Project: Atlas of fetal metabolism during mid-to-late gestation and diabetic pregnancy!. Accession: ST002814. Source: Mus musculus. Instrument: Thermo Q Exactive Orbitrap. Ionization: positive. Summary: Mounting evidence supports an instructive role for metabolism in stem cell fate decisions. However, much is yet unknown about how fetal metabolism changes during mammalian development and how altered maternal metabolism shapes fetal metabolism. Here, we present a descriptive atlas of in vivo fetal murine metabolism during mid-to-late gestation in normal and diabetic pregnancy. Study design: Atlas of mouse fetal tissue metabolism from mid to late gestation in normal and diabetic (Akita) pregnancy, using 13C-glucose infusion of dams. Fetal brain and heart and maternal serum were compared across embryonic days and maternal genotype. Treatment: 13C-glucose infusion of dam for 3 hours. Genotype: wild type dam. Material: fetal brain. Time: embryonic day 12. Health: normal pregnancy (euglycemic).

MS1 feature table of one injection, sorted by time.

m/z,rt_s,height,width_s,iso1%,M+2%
216.978,1429,5.2e3,140,-,-
306.298,1429,3.9e3,54,-,-
211.096,1429,3.9e3,58,-,-
183.992,1429,3.7e3,54,-,-
166.965,1429,3.6e3,25,-,-
209.060,1429,3.2e3,32,-,-
210.027,1433,1.3e4,133,-,-
207.017,1436,1.2e4,133,-,-
169.001,1436,1.1e4,125,-,-
138.091,1436,4.3e3,61,-,-
214.982,1440,1.4e4,172,-,-
196.012,1440,1.3e4,125,-,-
209.012,1440,5.2e3,75,-,-
196.994,1440,5.1e3,100,-,-
212.023,1440,5.1e3,144,-,-
181.014,1440,4.7e3,64,-,-
215.156,1440,3.8e3,86,-,-
155.081,1440,3.5e3,46,-,-
212.015,1443,7.9e3,46,-,-
269.209,1443,4.2e3,97,-,-
183.017,1443,3.9e3,61,-,-
244.262,1450,5.8e3,43,-,-
192.137,1450,4.0e3,47,-,-
371.313,1454,4.0e3,61,-,-
179.106,1454,3.9e3,72,-,-
361.173,1454,3.2e3,47,-,-
421.319,1458,3.5e3,25,-,-
344.032,1458,3.3e3,26,-,-
164.106,1461,3.7e3,68,-,-
294.132,1469,3.7e3,29,-,-
242.174,1472,3.9e3,58,-,-
155.069,1472,3.6e3,54,-,-
218.109,1476,4.5e3,154,-,-
280.153,1476,4.5e3,97,-,-
143.070,1476,4.0e3,36,-,-
194.153,1490,1.0e4,54,-,-
212.063,1490,7.0e3,68,-,-
230.129,1490,5.1e3,36,-,-
225.183,1490,4.4e3,176,-,-
253.146,1490,4.2e3,75,-,-
240.134,1490,3.7e3,22,-,-
309.179,1494,4.5e3,158,-,-
199.096,1494,4.1e3,82,-,-
326.205,1494,4.0e3,25,-,-
180.112,1494,3.8e3,65,-,-
260.148,1494,3.3e3,39,-,-
258.278,1498,6.6e3,126,-,-
324.142,1498,4.7e3,161,-,-
224.090,1498,4.6e3,187,-,-
409.242,1501,8.2e3,246,-,-
452.392,1501,5.3e3,86,-,-
468.387,1501,4.6e3,86,-,-
214.142,1501,4.2e3,25,-,-
421.319,1501,4.2e3,28,-,-
240.122,1501,4.1e3,21,-,-
166.143,1501,4.0e3,93,-,-
232.189,1501,3.9e3,25,-,-
306.298,1501,3.9e3,14,-,-
229.179,1501,3.8e3,32,-,-
212.178,1512,1.9e4,43,-,-
139.075,1512,4.3e3,47,-,-
190.143,1512,3.9e3,57,-,-
231.158,1515,4.2e3,130,-,-
139.086,1515,3.5e3,21,-,-
247.225,1519,5.0e3,235,-,-
199.132,1519,4.4e3,133,-,-
242.137,1519,3.5e3,36,-,-
198.000,1519,3.4e3,22,-,-
230.247,1526,6.0e4,43,15,-
226.121,1526,4.4e3,22,-,-
342.168,1526,4.1e3,147,-,-
212.059,1529,3.1e4,61,-,-
344.032,1529,4.1e3,22,-,-
116.107,1529,4.1e3,79,-,-
194.128,1529,3.8e3,76,-,-
380.334,1529,3.8e3,54,-,-
304.298,1533,1.5e4,54,-,-
212.137,1533,6.4e3,25,-,-
241.178,1533,4.4e3,201,-,-
119.085,1533,4.0e3,36,-,-
299.158,1533,3.9e3,36,-,-
174.075,1533,3.7e3,32,-,-
171.120,1537,8.0e3,165,-,-
201.147,1537,4.6e3,158,-,-
179.106,1537,4.5e3,50,-,-
198.148,1537,4.1e3,161,-,-
371.313,1537,3.9e3,68,-,-
159.064,1537,3.7e3,36,-,-
245.209,1540,4.4e3,65,-,-
211.096,1540,4.1e3,86,-,-
209.059,1544,4.1e3,51,-,-
242.174,1544,4.0e3,43,-,-
149.059,1548,4.5e3,32,-,-
205.143,1548,3.9e3,86,-,-
229.179,1548,3.7e3,57,-,-
155.069,1548,3.5e3,47,-,-
171.103,1551,5.7e3,152,-,-
341.216,1551,5.0e3,160,-,-
240.134,1551,4.4e3,79,-,-
139.075,1551,4.3e3,40,-,-
343.203,1551,4.3e3,132,-,-
184.096,1551,4.0e3,36,-,-
212.012,1555,3.7e4,32,-,-
202.215,1555,2.7e4,36,-,-
171.171,1555,1.2e4,57,-,-
171.102,1555,5.6e3,68,-,-
366.208,1555,5.2e3,208,-,-
204.085,1555,4.6e3,50,-,-
177.085,1555,4.5e3,201,-,-
422.182,1555,4.2e3,82,-,-
193.142,1555,4.1e3,151,-,-
246.169,1555,4.0e3,47,-,-
161.116,1562,4.2e3,111,-,-
490.977,1569,6.3e3,43,-,-
254.148,1573,4.4e3,158,-,-
299.158,1573,4.0e3,32,-,-
212.136,1576,1.1e4,68,-,-
212.053,1576,9.4e3,29,-,-
228.267,1576,8.1e3,82,-,-
143.070,1576,3.9e3,39,-,-
488.980,1576,3.7e3,21,-,-
199.132,1576,3.7e3,43,-,-
212.175,1580,3.3e4,32,-,-
410.182,1580,4.6e3,145,-,-
280.153,1580,4.4e3,74,-,-
171.120,1583,7.9e3,67,-,-
134.080,1583,4.7e3,18,-,-
104.082,1583,4.5e3,39,-,-
385.144,1583,3.8e3,35,-,-
113.059,1583,3.5e3,72,-,-
241.215,1587,4.4e3,186,-,-
140.070,1590,5.1e3,197,-,-
319.164,1590,4.9e3,175,-,-
136.111,1594,4.1e3,39,-,-
213.195,1598,5.9e3,46,-,-
226.158,1598,4.4e3,14,-,-
138.091,1598,4.3e3,115,-,-
199.096,1598,4.3e3,131,-,-
193.158,1598,3.5e3,25,-,-
214.216,1601,6.4e3,53,-,-
139.086,1601,4.5e3,25,-,-
164.136,1601,4.4e3,211,-,-
200.236,1605,9.1e3,107,-,-
174.184,1605,5.8e3,35,-,-
158.190,1608,4.2e4,67,-,-
212.119,1608,5.1e3,28,-,-
570.454,1608,4.0e3,25,-,-
344.032,1608,3.9e3,35,-,-
138.054,1612,5.6e3,243,-,-
231.158,1612,4.5e3,80,-,-
294.132,1612,4.3e3,53,-,-
185.091,1612,3.9e3,28,-,-
232.189,1612,3.8e3,25,-,-
104.099,1612,3.8e3,18,-,-
212.174,1615,2.9e4,28,-,-
468.386,1615,4.7e3,46,-,-
194.128,1615,4.7e3,28,-,-
139.075,1615,4.5e3,39,-,-
198.148,1615,4.3e3,32,-,-
186.221,1619,3.8e4,170,14,-
135.080,1619,4.9e3,236,-,-
143.070,1619,4.5e3,45,-,-
211.096,1619,4.4e3,35,-,-
245.210,1619,4.3e3,25,-,-
179.106,1619,4.2e3,49,-,-
268.102,1619,3.9e3,56,-,-
212.125,1622,3.8e4,17,-,-
225.183,1622,4.9e3,38,-,-
251.126,1622,4.7e3,246,-,-
149.059,1622,4.2e3,60,-,-
260.148,1622,4.2e3,21,-,-
229.179,1622,4.0e3,21,-,-
171.123,1622,4.0e3,31,-,-
168.101,1622,3.8e3,28,-,-
116.107,1626,4.5e3,81,-,-
211.066,1626,4.0e3,28,-,-
331.172,1626,4.0e3,21,-,-
212.129,1629,4.0e4,14,-,-
232.039,1629,4.9e3,38,-,-
324.142,1629,4.2e3,35,-,-
285.179,1629,4.0e3,56,-,-
371.313,1629,3.5e3,42,-,-
212.058,1639,3.8e4,55,-,-
212.068,1639,6.1e3,17,-,-
170.080,1639,4.8e3,116,-,-
408.366,1643,4.6e3,249,-,-
187.143,1643,3.8e3,28,-,-
421.319,1646,4.4e3,34,-,-
262.942,1646,3.7e3,21,-,-
204.086,1653,3.4e3,24,-,-
212.127,1660,4.7e4,35,-,-
234.115,1660,4.2e3,24,-,-
180.112,1664,3.8e3,24,-,-
113.059,1664,3.4e3,18,-,-
